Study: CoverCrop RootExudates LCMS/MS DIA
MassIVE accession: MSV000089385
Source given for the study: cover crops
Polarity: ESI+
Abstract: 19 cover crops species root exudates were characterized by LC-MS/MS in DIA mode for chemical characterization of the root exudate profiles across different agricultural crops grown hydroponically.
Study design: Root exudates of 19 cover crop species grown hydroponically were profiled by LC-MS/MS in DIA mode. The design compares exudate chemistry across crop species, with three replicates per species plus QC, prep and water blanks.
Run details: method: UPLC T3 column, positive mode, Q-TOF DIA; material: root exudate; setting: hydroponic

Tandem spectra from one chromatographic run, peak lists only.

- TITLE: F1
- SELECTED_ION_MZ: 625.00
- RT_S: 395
|m/e|abundance|
|:-:|:-:|
|84.960|25|
|91.055|9|
|95.086|11|
|114.056|30|
|114.092|22|
|135.080|17|
|149.024|27|
|172.170|48|
|196.133|37|
|201.047|21|
|207.066|41|
|248.143|10|
|252.175|16|
|254.192|32|
|254.249|10|
|258.222|25|
|265.108|57|
|266.191|52|
|267.153|19|
|268.207|37|
|270.221|35|
|272.238|25|
|279.094|21|
|280.206|19|
|282.223|23|
|284.237|14|
|317.219|71|
|318.223|12|
|326.174|10|
|349.201|16|
|366.258|33|
|373.220|73|
|374.224|12|
|461.142|100|
|462.146|20|
|569.128|11|

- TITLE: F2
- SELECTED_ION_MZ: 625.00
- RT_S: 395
|m/e|abundance|
|:-:|:-:|
|81.070|8|
|84.960|21|
|95.086|13|
|100.113|8|
|114.055|16|
|114.092|22|
|135.081|13|
|149.023|26|
|172.170|62|
|196.133|22|
|201.047|14|
|207.065|38|
|252.175|14|
|254.191|29|
|254.249|12|
|256.206|8|
|258.223|23|
|265.108|58|
|266.192|43|
|268.206|29|
|270.222|31|
|272.239|22|
|279.095|18|
|280.206|17|
|282.222|44|
|283.228|9|
|284.236|14|
|317.220|41|
|349.196|14|
|366.259|12|
|373.220|71|
|374.223|11|
|416.317|13|
|461.142|100|
|462.147|21|
|569.128|10|

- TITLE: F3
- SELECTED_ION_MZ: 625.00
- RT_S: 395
|m/e|abundance|
|:-:|:-:|
|84.960|14|
|91.054|6|
|95.086|10|
|114.055|7|
|114.092|15|
|135.081|7|
|149.023|20|
|172.170|50|
|196.133|8|
|201.047|13|
|207.066|30|
|229.048|7|
|236.143|7|
|252.174|11|
|254.192|25|
|254.247|10|
|256.207|6|
|258.221|15|
|265.108|51|
|266.191|32|
|268.206|18|
|270.222|24|
|272.238|15|
|279.094|14|
|280.205|13|
|282.222|68|
|283.227|15|
|284.236|11|
|317.220|18|
|323.183|6|
|349.200|10|
|373.220|57|
|374.224|9|
|416.317|18|
|461.142|100|
|462.145|20|

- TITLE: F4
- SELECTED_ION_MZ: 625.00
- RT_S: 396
|m/e|abundance|
|:-:|:-:|
|81.071|5|
|84.960|15|
|95.086|8|
|114.092|15|
|135.081|6|
|149.023|19|
|171.106|6|
|172.170|34|
|201.047|12|
|207.066|30|
|236.144|10|
|252.175|12|
|254.192|22|
|254.249|6|
|258.221|13|
|265.107|52|
|266.111|7|
|266.191|31|
|268.207|18|
|270.221|21|
|272.238|13|
|279.094|13|
|280.205|13|
|282.222|96|
|283.226|21|
|284.234|11|
|317.220|7|
|323.184|7|
|348.214|7|
|349.200|9|
|373.219|57|
|374.223|9|
|416.316|20|
|461.142|100|
|462.146|20|
|620.424|6|

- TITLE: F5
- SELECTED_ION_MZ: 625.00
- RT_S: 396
|m/e|abundance|
|:-:|:-:|
|84.960|12|
|91.054|6|
|95.086|5|
|114.092|12|
|149.023|17|
|171.105|6|
|172.170|18|
|200.201|5|
|201.047|9|
|207.066|25|
|236.144|14|
|242.191|5|
|252.175|15|
|254.193|18|
|258.222|11|
|265.108|45|
|266.111|6|
|266.191|25|
|268.207|16|
|270.222|18|
|272.238|13|
|279.094|9|
|280.205|12|
|282.222|100|
|283.226|21|
|284.236|9|
|323.184|7|
|348.215|7|
|349.199|6|
|373.219|49|
|374.224|8|
|379.208|5|
|416.317|15|
|461.142|83|
|462.146|18|
|489.212|6|

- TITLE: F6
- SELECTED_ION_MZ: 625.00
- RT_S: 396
|m/e|abundance|
|:-:|:-:|
|84.960|14|
|91.055|6|
|95.086|5|
|114.092|14|
|135.081|6|
|149.024|17|
|171.104|6|
|172.170|10|
|200.202|11|
|201.047|10|
|207.066|26|
|236.144|24|
|237.146|7|
|252.175|24|
|254.192|17|
|258.222|12|
|265.108|48|
|266.111|6|
|266.191|25|
|268.207|20|
|270.222|20|
|272.238|14|
|279.094|10|
|280.204|12|
|282.222|100|
|283.226|21|
|284.235|10|
|323.185|7|
|349.199|6|
|373.219|56|
|374.223|9|
|379.208|6|
|416.316|12|
|461.142|88|
|462.145|17|
|489.210|10|

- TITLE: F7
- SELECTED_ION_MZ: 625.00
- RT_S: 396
|m/e|abundance|
|:-:|:-:|
|84.960|18|
|91.055|7|
|114.092|16|
|135.081|8|
|149.024|22|
|171.105|7|
|200.201|22|
|201.047|13|
|207.066|31|
|221.119|10|
|236.144|52|
|237.147|11|
|252.175|41|
|253.179|9|
|254.191|23|
|256.205|8|
|258.222|17|
|265.107|55|
|266.191|36|
|268.206|27|
|270.222|26|
|272.238|25|
|279.094|14|
|280.205|15|
|282.222|99|
|283.226|20|
|284.235|13|
|323.183|8|
|349.199|8|
|373.219|73|
|374.224|12|
|379.208|8|
|416.316|9|
|461.141|100|
|462.146|20|
|489.210|14|

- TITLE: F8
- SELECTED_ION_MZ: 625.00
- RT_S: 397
|m/e|abundance|
|:-:|:-:|
|84.960|21|
|91.054|9|
|114.091|24|
|135.081|9|
|149.023|22|
|200.201|26|
|201.047|20|
|207.066|33|
|221.120|18|
|236.144|88|
|237.149|19|
|252.175|65|
|253.180|11|
|254.191|29|
|256.207|10|
|258.222|22|
|264.175|10|
|265.107|57|
|266.191|48|
|268.206|35|
|270.222|34|
|272.237|34|
|279.095|24|
|280.205|20|
|282.222|86|
|283.226|14|
|284.235|16|
|323.184|9|
|349.198|14|
|351.214|10|
|373.219|90|
|374.224|15|
|461.142|100|
|462.146|18|
|489.211|12|
|610.936|9|

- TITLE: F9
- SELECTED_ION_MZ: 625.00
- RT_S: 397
|m/e|abundance|
|:-:|:-:|
|84.960|26|
|91.054|10|
|114.092|23|
|135.081|14|
|149.024|22|
|200.201|17|
|201.047|22|
|207.065|29|
|221.120|19|
|236.143|100|
|237.148|21|
|252.175|65|
|253.180|12|
|254.191|30|
|256.207|11|
|258.222|25|
|264.175|15|
|265.107|46|
|266.191|59|
|267.195|11|
|268.207|38|
|270.222|37|
|272.237|45|
|279.093|23|
|280.206|19|
|282.222|49|
|284.236|17|
|349.197|13|
|351.214|11|
|373.219|86|
|374.223|14|
|379.211|10|
|447.292|10|
|461.142|81|
|462.146|16|
|469.310|9|

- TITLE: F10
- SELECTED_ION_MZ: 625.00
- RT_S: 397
|m/e|abundance|
|:-:|:-:|
|84.960|29|
|91.054|11|
|114.092|26|
|135.081|14|
|149.024|21|
|200.202|12|
|201.047|22|
|207.066|28|
|221.120|19|
|236.144|100|
|237.148|18|
|252.175|54|
|253.179|10|
|254.190|36|
|256.206|14|
|258.222|26|
|264.175|18|
|265.108|38|
|266.191|77|
|267.195|13|
|268.206|37|
|270.222|40|
|272.237|44|
|279.094|25|
|280.206|22|
|282.222|32|
|284.237|21|
|349.194|12|
|351.214|14|
|373.220|87|
|374.222|12|
|447.294|12|
|461.143|62|
|462.145|12|
|491.263|10|
|610.935|9|

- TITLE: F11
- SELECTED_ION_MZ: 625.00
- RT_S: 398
|m/e|abundance|
|:-:|:-:|
|84.960|34|
|91.054|13|
|114.091|33|
|135.081|14|
|149.024|25|
|201.046|24|
|207.065|28|
|221.120|20|
|236.144|94|
|237.147|19|
|252.175|48|
|254.191|45|
|256.206|16|
|258.222|26|
|264.175|24|
|265.107|37|
|266.191|100|
|267.195|18|
|268.206|41|
|270.222|47|
|272.238|49|
|278.191|11|
|279.094|34|
|280.206|25|
|282.222|27|
|284.237|26|
|349.198|17|
|351.214|14|
|373.219|87|
|374.224|15|
|447.292|19|
|461.142|68|
|462.147|11|
|554.388|11|
|610.935|13|
|620.424|11|

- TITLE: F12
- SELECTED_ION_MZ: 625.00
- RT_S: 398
|m/e|abundance|
|:-:|:-:|
|84.960|30|
|91.054|13|
|114.092|28|
|135.080|14|
|149.024|21|
|201.047|27|
|207.065|23|
|221.121|13|
|236.143|60|
|237.146|13|
|238.160|11|
|252.175|36|
|254.190|40|
|256.206|15|
|258.221|23|
|264.176|16|
|265.108|33|
|266.191|100|
|267.195|20|
|268.206|41|
|270.222|42|
|272.238|44|
|278.190|11|
|279.094|27|
|280.206|25|
|282.222|21|
|284.236|23|
|349.195|14|
|351.213|12|
|373.219|62|
|374.222|11|
|447.292|20|
|461.141|54|
|462.144|10|
|610.934|11|
|620.426|12|

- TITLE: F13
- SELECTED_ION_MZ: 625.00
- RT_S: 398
|m/e|abundance|
|:-:|:-:|
|84.960|31|
|91.055|13|
|112.114|11|
|114.092|26|
|135.081|11|
|149.024|19|
|159.081|10|
|201.047|27|
|207.066|23|
|221.121|13|
|236.144|43|
|238.159|10|
|252.175|36|
|254.191|39|
|256.206|16|
|258.221|23|
|264.176|13|
|265.107|37|
|266.191|100|
|267.194|18|
|268.206|46|
|270.222|46|
|272.237|40|
|278.189|12|
|279.093|27|
|280.206|21|
|282.222|17|
|284.236|23|
|329.137|19|
|349.199|18|
|351.215|15|
|373.218|49|
|447.293|27|
|461.142|58|
|462.145|12|
|620.425|15|

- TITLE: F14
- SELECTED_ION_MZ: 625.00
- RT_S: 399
|m/e|abundance|
|:-:|:-:|
|77.039|12|
|84.960|33|
|91.054|16|
|105.034|13|
|114.092|30|
|135.081|13|
|149.023|25|
|159.081|20|
|201.047|29|
|207.065|30|
|221.120|12|
|236.144|38|
|252.174|39|
|254.190|39|
|256.208|16|
|258.222|24|
|265.107|40|
|266.191|100|
|267.194|20|
|268.205|57|
|270.221|42|
|272.237|40|
|278.190|12|
|279.093|28|
|280.207|24|
|282.222|20|
|284.237|25|
|329.136|29|
|349.199|18|
|351.213|14|
|373.219|42|
|447.292|37|
|461.142|72|
|462.146|13|
|610.933|11|
|620.422|14|

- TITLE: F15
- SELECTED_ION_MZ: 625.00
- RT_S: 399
|m/e|abundance|
|:-:|:-:|
|77.039|13|
|84.960|41|
|91.054|19|
|94.066|13|
|105.034|18|
|114.092|32|
|122.060|21|
|149.023|28|
|159.080|17|
|201.047|35|
|207.066|36|
|236.144|27|
|252.175|38|
|254.191|41|
|256.207|20|
|258.222|28|
|264.175|14|
|265.108|52|
|266.191|100|
|267.194|18|
|268.207|72|
|270.221|46|
|272.238|47|
|279.094|37|
|280.207|28|
|282.222|21|
|284.237|39|
|303.167|15|
|313.181|14|
|329.136|44|
|349.199|21|
|373.218|33|
|447.292|42|
|461.142|86|
|462.145|15|
|610.934|13|

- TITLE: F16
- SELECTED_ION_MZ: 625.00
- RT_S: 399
|m/e|abundance|
|:-:|:-:|
|77.039|18|
|84.960|44|
|91.055|22|
|94.065|17|
|105.034|23|
|114.092|36|
|115.055|16|
|122.060|24|
|149.024|30|
|159.082|23|
|201.047|41|
|207.066|35|
|236.144|22|
|248.144|18|
|252.175|36|
|254.191|43|
|256.206|19|
|258.222|29|
|265.107|53|
|266.191|97|
|267.193|17|
|268.207|91|
|269.212|16|
|270.222|56|
|272.238|56|
|279.094|39|
|280.206|33|
|282.222|22|
|284.236|43|
|303.168|44|
|329.136|55|
|349.198|26|
|373.220|28|
|447.292|56|
|461.143|100|
|462.147|18|

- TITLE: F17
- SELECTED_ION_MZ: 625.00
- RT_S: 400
|m/e|abundance|
|:-:|:-:|
|84.960|46|
|91.055|26|
|105.033|25|
|114.092|40|
|122.061|23|
|128.064|18|
|149.024|30|
|201.046|46|
|207.066|39|
|236.144|23|
|248.143|20|
|252.175|40|
|254.191|50|
|256.205|18|
|258.222|35|
|264.175|18|
|265.108|56|
|266.191|98|
|268.206|100|
|270.222|68|
|272.238|74|
|279.094|41|
|280.207|34|
|282.222|25|
|284.237|47|
|303.167|88|
|329.136|48|
|349.197|25|
|351.213|19|
|373.218|20|
|397.188|19|
|403.211|17|
|425.223|19|
|447.291|77|
|461.141|97|
|462.148|17|

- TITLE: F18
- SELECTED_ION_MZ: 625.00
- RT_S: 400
|m/e|abundance|
|:-:|:-:|
|84.960|37|
|91.054|15|
|105.034|13|
|114.092|28|
|122.061|15|
|135.081|16|
|149.024|21|
|201.047|33|
|207.066|25|
|236.144|16|
|248.144|16|
|252.175|21|
|254.190|41|
|256.207|14|
|258.222|23|
|264.175|15|
|265.107|31|
|266.191|69|
|268.206|73|
|270.222|50|
|272.237|55|
|279.093|28|
|280.205|28|
|282.222|17|
|284.238|34|
|303.168|100|
|304.170|13|
|329.136|28|
|349.197|19|
|369.166|12|
|397.190|17|
|403.212|12|
|447.292|75|
|448.296|14|
|461.142|50|
|609.380|15|

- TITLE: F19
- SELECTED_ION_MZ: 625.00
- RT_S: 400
|m/e|abundance|
|:-:|:-:|
|84.960|33|
|91.055|13|
|105.071|10|
|114.092|22|
|135.082|15|
|149.024|14|
|201.047|23|
|207.065|18|
|252.175|16|
|254.192|44|
|256.205|11|
|258.224|18|
|264.176|13|
|265.108|19|
|266.191|55|
|267.194|10|
|268.207|56|
|270.222|43|
|272.238|54|
|273.241|11|
|279.094|21|
|280.207|22|
|282.222|17|
|284.238|31|
|303.168|100|
|304.171|13|
|329.134|10|
|349.197|15|
|351.215|11|
|369.167|12|
|397.188|10|
|447.292|82|
|448.296|17|
|461.142|28|
|557.222|18|
|609.382|12|

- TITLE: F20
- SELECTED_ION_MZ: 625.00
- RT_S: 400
|m/e|abundance|
|:-:|:-:|
|84.960|29|
|91.054|13|
|114.092|25|
|135.081|18|
|149.024|12|
|201.047|24|
|207.067|13|
|236.143|13|
|240.233|16|
|248.143|14|
|252.176|14|
|254.191|46|
|256.207|13|
|258.222|17|
|264.175|12|
|265.108|14|
|266.191|51|
|267.195|12|
|268.207|53|
|270.222|43|
|272.238|63|
|273.242|11|
|279.095|25|
|280.208|23|
|282.222|20|
|284.237|26|
|303.168|94|
|304.172|13|
|349.198|15|
|373.208|11|
|397.194|11|
|447.293|100|
|448.297|20|
|461.143|16|
|557.222|36|
|610.933|10|

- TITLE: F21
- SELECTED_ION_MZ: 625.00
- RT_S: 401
|m/e|abundance|
|:-:|:-:|
|84.960|23|
|91.055|11|
|114.092|20|
|128.062|8|
|135.080|13|
|149.024|8|
|201.047|25|
|207.066|10|
|236.143|8|
|240.233|15|
|248.143|13|
|252.174|13|
|254.191|41|
|256.205|12|
|258.222|15|
|265.109|10|
|266.191|41|
|268.207|43|
|270.222|35|
|272.238|59|
|273.242|10|
|279.094|23|
|280.206|19|
|282.222|29|
|284.237|27|
|303.167|63|
|304.171|9|
|347.183|8|
|349.199|12|
|351.214|9|
|447.293|100|
|448.296|20|
|557.220|44|
|558.222|9|
|609.382|9|
|610.932|8|

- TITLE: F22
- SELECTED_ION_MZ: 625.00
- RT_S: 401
|m/e|abundance|
|:-:|:-:|
|84.960|24|
|91.055|8|
|114.091|15|
|135.081|14|
|201.047|18|
|222.129|8|
|236.145|8|
|240.233|14|
|248.144|22|
|250.160|9|
|252.175|12|
|254.191|33|
|256.206|10|
|258.222|12|
|266.190|35|
|268.206|36|
|270.221|30|
|272.238|50|
|273.240|8|
|279.094|18|
|280.205|19|
|282.222|42|
|283.227|8|
|284.237|23|
|303.165|37|
|335.219|7|
|347.183|8|
|349.199|11|
|351.216|8|
|391.210|7|
|447.293|100|
|448.297|18|
|461.265|8|
|557.222|44|
|558.224|9|
|604.421|8|

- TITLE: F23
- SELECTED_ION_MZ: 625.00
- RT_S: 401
|m/e|abundance|
|:-:|:-:|
|84.960|19|
|91.055|8|
|114.092|15|
|119.086|6|
|135.080|9|
|201.047|18|
|207.066|9|
|222.129|6|
|236.142|6|
|240.233|8|
|248.144|30|
|249.146|9|
|250.159|9|
|252.177|10|
|254.190|23|
|256.207|10|
|258.223|11|
|266.191|28|
|268.207|27|
|270.222|22|
|272.237|42|
|273.240|6|
|279.094|20|
|280.207|18|
|282.222|52|
|283.227|9|
|284.237|20|
|303.165|20|
|335.222|6|
|349.197|10|
|351.216|6|
|447.292|100|
|448.295|19|
|557.221|32|
|558.226|8|
|604.418|6|

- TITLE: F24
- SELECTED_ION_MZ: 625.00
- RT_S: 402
|m/e|abundance|
|:-:|:-:|
|84.960|19|
|91.055|8|
|114.092|14|
|119.085|5|
|135.081|9|
|201.046|15|
|207.066|7|
|222.128|6|
|248.144|36|
|249.147|9|
|250.158|9|
|252.176|8|
|254.191|20|
|256.206|8|
|258.222|9|
|265.111|5|
|266.192|25|
|267.193|6|
|268.206|22|
|270.222|20|
|272.238|31|
|273.242|6|
|279.094|14|
|280.207|17|
|282.222|59|
|283.226|11|
|284.237|19|
|303.162|12|
|335.221|6|
|349.199|9|
|351.215|5|
|431.204|7|
|447.293|100|
|448.297|22|
|557.222|20|
|604.417|6|

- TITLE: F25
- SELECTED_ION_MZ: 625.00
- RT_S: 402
|m/e|abundance|
|:-:|:-:|
|84.960|15|
|91.054|6|
|105.071|5|
|114.092|10|
|135.082|8|
|201.047|14|
|207.067|6|
|222.127|5|
|236.144|5|
|248.143|34|
|249.147|8|
|250.159|7|
|252.175|7|
|254.191|16|
|256.203|5|
|258.223|7|
|266.191|20|
|267.193|5|
|268.207|19|
|270.221|15|
|272.238|27|
|278.190|5|
|279.094|13|
|280.206|12|
|282.222|49|
|283.227|9|
|284.237|17|
|335.221|5|
|349.198|7|
|431.206|8|
|447.293|100|
|448.296|20|
|451.232|8|
|469.308|5|
|557.221|9|
|604.416|5|

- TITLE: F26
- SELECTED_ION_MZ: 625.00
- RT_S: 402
|m/e|abundance|
|:-:|:-:|
|84.960|15|
|91.055|6|
|105.070|5|
|114.092|9|
|135.082|6|
|201.047|13|
|207.066|6|
|236.143|5|
|248.144|27|
|249.147|6|
|250.159|5|
|252.174|6|
|254.191|17|
|256.206|6|
|258.223|7|
|265.108|4|
|266.191|19|
|268.207|15|
|270.222|14|
|272.237|24|
|279.094|12|
|280.207|10|
|282.222|31|
|283.227|6|
|284.236|16|
|332.270|7|
|335.221|5|
|347.184|4|
|349.197|6|
|351.214|4|
|417.244|4|
|431.205|6|
|447.293|100|
|448.297|19|
|451.229|14|
|469.311|6|

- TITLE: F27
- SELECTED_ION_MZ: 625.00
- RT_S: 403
|m/e|abundance|
|:-:|:-:|
|84.960|13|
|91.055|5|
|114.091|8|
|135.081|6|
|201.047|10|
|207.065|6|
|236.143|5|
|248.143|18|
|249.148|5|
|252.175|5|
|254.190|15|
|256.207|6|
|258.222|6|
|266.191|18|
|267.194|4|
|268.206|13|
|270.222|12|
|272.237|21|
|278.192|5|
|279.093|10|
|280.206|9|
|282.222|19|
|284.236|15|
|303.157|4|
|321.168|5|
|332.269|13|
|349.198|6|
|351.212|4|
|431.206|4|
|447.293|100|
|448.296|22|
|451.231|19|
|469.309|5|

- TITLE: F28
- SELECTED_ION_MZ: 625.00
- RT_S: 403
|m/e|abundance|
|:-:|:-:|
|84.960|12|
|91.054|5|
|114.091|8|
|135.081|5|
|149.023|4|
|201.047|10|
|207.066|6|
|236.142|4|
|248.144|12|
|252.175|5|
|254.191|13|
|256.207|5|
|258.222|6|
|265.108|5|
|266.190|17|
|268.206|14|
|270.221|11|
|272.238|18|
|279.095|10|
|280.206|9|
|282.221|11|
|284.237|15|
|321.169|7|
|332.270|18|
|333.273|4|
|349.198|6|
|351.216|4|
|417.243|4|
|447.292|100|
|448.296|21|
|451.230|20|
|452.233|4|

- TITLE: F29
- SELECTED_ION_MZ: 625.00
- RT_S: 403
|m/e|abundance|
|:-:|:-:|
|84.960|11|
|91.054|5|
|105.071|4|
|114.092|7|
|135.081|5|
|149.025|5|
|201.047|9|
|207.066|7|
|248.144|10|
|252.176|4|
|254.191|11|
|256.206|5|
|258.222|5|
|265.108|6|
|266.191|17|
|268.206|14|
|270.221|10|
|272.238|17|
|279.094|10|
|280.206|9|
|282.221|8|
|284.237|13|
|321.168|8|
|332.270|17|
|349.198|5|
|447.293|100|
|448.296|22|
|451.230|15|

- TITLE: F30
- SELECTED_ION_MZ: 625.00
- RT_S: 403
|m/e|abundance|
|:-:|:-:|
|84.960|9|
|91.055|4|
|114.092|6|
|135.080|5|
|149.024|5|
|201.047|8|
|207.066|7|
|248.144|10|
|252.175|4|
|254.192|9|
|256.206|5|
|258.222|4|
|265.109|5|
|266.190|16|
|268.207|16|
|270.221|8|
|272.238|15|
|279.094|7|
|280.207|7|
|282.222|6|
|284.237|13|
|321.167|7|
|332.268|11|
|349.197|5|
|447.293|100|
|448.297|21|
|451.232|9|

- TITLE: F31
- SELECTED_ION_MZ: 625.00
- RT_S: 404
|m/e|abundance|
|:-:|:-:|
|84.960|9|
|91.055|5|
|114.092|5|
|135.081|5|
|149.023|5|
|201.047|7|
|207.066|6|
|210.149|5|
|248.143|12|
|252.175|4|
|254.190|7|
|256.206|5|
|258.223|4|
|265.107|5|
|266.191|18|
|267.194|4|
|268.206|16|
|270.221|8|
|272.237|15|
|279.093|8|
|280.206|6|
|282.222|5|
|284.237|11|
|321.168|5|
|331.235|10|
|332.268|6|
|349.199|4|
|447.293|100|
|448.296|21|
|451.230|5|
|537.172|5|

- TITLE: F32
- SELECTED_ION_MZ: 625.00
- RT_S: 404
|m/e|abundance|
|:-:|:-:|
|84.960|9|
|114.092|5|
|128.069|4|
|149.024|6|
|201.046|7|
|207.065|6|
|210.149|10|
|248.144|15|
|249.147|4|
|252.175|5|
|254.190|6|
|256.206|5|
|265.108|5|
|266.191|20|
|268.207|18|
|270.222|9|
|272.237|14|
|279.094|7|
|280.207|7|
|282.222|5|
|284.237|13|
|331.236|27|
|332.240|5|
|447.293|100|
|448.296|21|

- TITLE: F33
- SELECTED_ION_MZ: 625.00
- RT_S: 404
|m/e|abundance|
|:-:|:-:|
|84.960|10|
|91.054|4|
|100.076|5|
|114.092|5|
|128.069|8|
|149.025|5|
|182.154|6|
|201.046|8|
|207.066|5|
|210.149|20|
|248.143|14|
|250.161|6|
|252.174|4|
|254.191|7|
|256.206|5|
|258.223|4|
|265.107|4|
|266.191|22|
|268.206|19|
|270.221|8|
|272.237|17|
|279.093|8|
|280.207|7|
|282.223|5|
|284.237|14|
|286.254|4|
|287.174|7|
|331.236|58|
|332.240|11|
|349.198|4|
|447.293|100|
|448.296|20|

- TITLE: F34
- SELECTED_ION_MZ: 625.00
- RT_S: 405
|m/e|abundance|
|:-:|:-:|
|84.960|10|
|91.054|4|
|100.076|5|
|111.044|5|
|114.092|5|
|128.069|11|
|182.154|9|
|201.047|8|
|207.066|5|
|210.149|27|
|248.144|13|
|252.175|4|
|254.191|6|
|256.207|6|
|266.191|21|
|268.206|21|
|270.221|9|
|272.238|19|
|279.094|8|
|280.207|8|
|282.221|5|
|284.237|15|
|286.253|5|
|287.173|17|
|309.255|4|
|331.236|87|
|332.240|16|
|349.197|5|
|447.293|100|
|448.297|21|

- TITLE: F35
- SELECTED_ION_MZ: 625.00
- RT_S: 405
|m/e|abundance|
|:-:|:-:|
|84.960|11|
|91.054|5|
|100.076|7|
|111.045|6|
|114.092|6|
|128.069|12|
|182.155|10|
|201.047|8|
|207.066|4|
|210.149|34|
|248.144|11|
|254.190|7|
|256.207|6|
|258.223|4|
|265.108|4|
|266.190|20|
|268.206|19|
|270.222|9|
|272.237|19|
|279.094|8|
|280.206|9|
|282.222|6|
|284.237|15|
|286.254|5|
|287.173|34|
|288.176|5|
|309.255|5|
|331.236|100|
|332.238|17|
|349.198|5|
|447.293|99|
|448.296|21|

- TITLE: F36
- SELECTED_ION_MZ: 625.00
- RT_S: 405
|m/e|abundance|
|:-:|:-:|
|84.960|10|
|91.055|5|
|100.077|6|
|111.045|6|
|114.092|6|
|128.070|11|
|135.082|4|
|182.155|9|
|201.047|8|
|207.065|5|
|210.149|32|
|248.144|8|
|252.176|6|
|254.190|7|
|256.207|6|
|266.191|19|
|268.206|19|
|270.222|9|
|272.238|22|
|279.096|8|
|280.208|9|
|282.222|7|
|284.238|15|
|286.253|6|
|287.174|52|
|288.176|8|
|289.188|5|
|309.254|5|
|331.236|96|
|332.240|17|
|349.198|5|
|447.293|100|
|448.297|22|

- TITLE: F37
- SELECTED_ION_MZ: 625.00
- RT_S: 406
|m/e|abundance|
|:-:|:-:|
|84.960|11|
|91.055|5|
|100.076|5|
|111.045|4|
|114.092|5|
|128.068|8|
|149.024|4|
|182.155|8|
|201.048|8|
|207.065|6|
|210.149|23|
|248.143|8|
|252.176|5|
|254.191|9|
|256.207|7|
|265.109|5|
|266.191|19|
|268.207|19|
|270.222|9|
|272.237|22|
|279.095|8|
|280.206|9|
|282.223|9|
|284.237|16|
|286.253|6|
|287.173|66|
|288.177|11|
|289.187|9|
|331.236|75|
|332.239|14|
|349.199|5|
|353.228|5|
|447.293|100|
|448.296|21|

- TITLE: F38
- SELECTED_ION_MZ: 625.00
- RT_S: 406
|m/e|abundance|
|:-:|:-:|
|84.960|12|
|91.055|6|
|114.092|6|
|128.068|8|
|135.081|5|
|149.024|8|
|182.155|5|
|201.047|9|
|207.066|7|
|210.149|16|
|248.144|11|
|252.176|6|
|254.191|12|
|256.207|7|
|258.224|5|
|265.109|9|
|266.191|21|
|268.206|18|
|270.222|11|
|272.237|23|
|279.094|10|
|280.207|11|
|282.222|9|
|284.238|18|
|286.253|7|
|287.173|72|
|288.178|13|
|289.188|13|
|331.236|49|
|332.239|9|
|335.218|5|
|349.196|6|
|353.227|7|
|447.292|100|
|448.296|22|
|511.158|6|

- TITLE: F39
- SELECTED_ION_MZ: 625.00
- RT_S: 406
|m/e|abundance|
|:-:|:-:|
|84.960|15|
|91.055|8|
|114.092|8|
|128.066|6|
|135.081|6|
|149.023|12|
|201.047|12|
|207.066|12|
|210.148|11|
|248.144|18|
|252.176|7|
|254.191|16|
|256.206|7|
|265.108|17|
|266.191|25|
|268.206|20|
|270.222|11|
|272.238|28|
|279.094|11|
|280.207|13|
|282.222|10|
|284.237|21|
|286.253|8|
|287.173|68|
|288.176|9|
|289.188|16|
|331.236|29|
|332.239|6|
|335.219|6|
|349.198|7|
|353.227|7|
|447.293|100|
|448.296|20|
|511.158|28|
|512.163|6|
|537.173|6|

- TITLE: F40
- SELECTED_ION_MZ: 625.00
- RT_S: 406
|m/e|abundance|
|:-:|:-:|
|84.960|15|
|91.055|10|
|114.092|8|
|135.081|8|
|149.023|22|
|201.047|12|
|207.065|21|
|248.143|25|
|252.176|8|
|254.190|19|
|256.206|9|
|265.107|38|
|266.191|25|
|268.206|24|
|270.222|12|
|272.237|32|
|279.094|13|
|280.207|17|
|282.222|10|
|284.237|26|
|286.252|9|
|287.173|54|
|288.177|8|
|289.188|17|
|305.101|7|
|329.137|8|
|331.236|13|
|335.217|8|
|349.196|7|
|353.228|9|
|447.293|100|
|448.295|18|
|511.158|82|
|512.161|20|
|537.173|8|
|555.310|7|
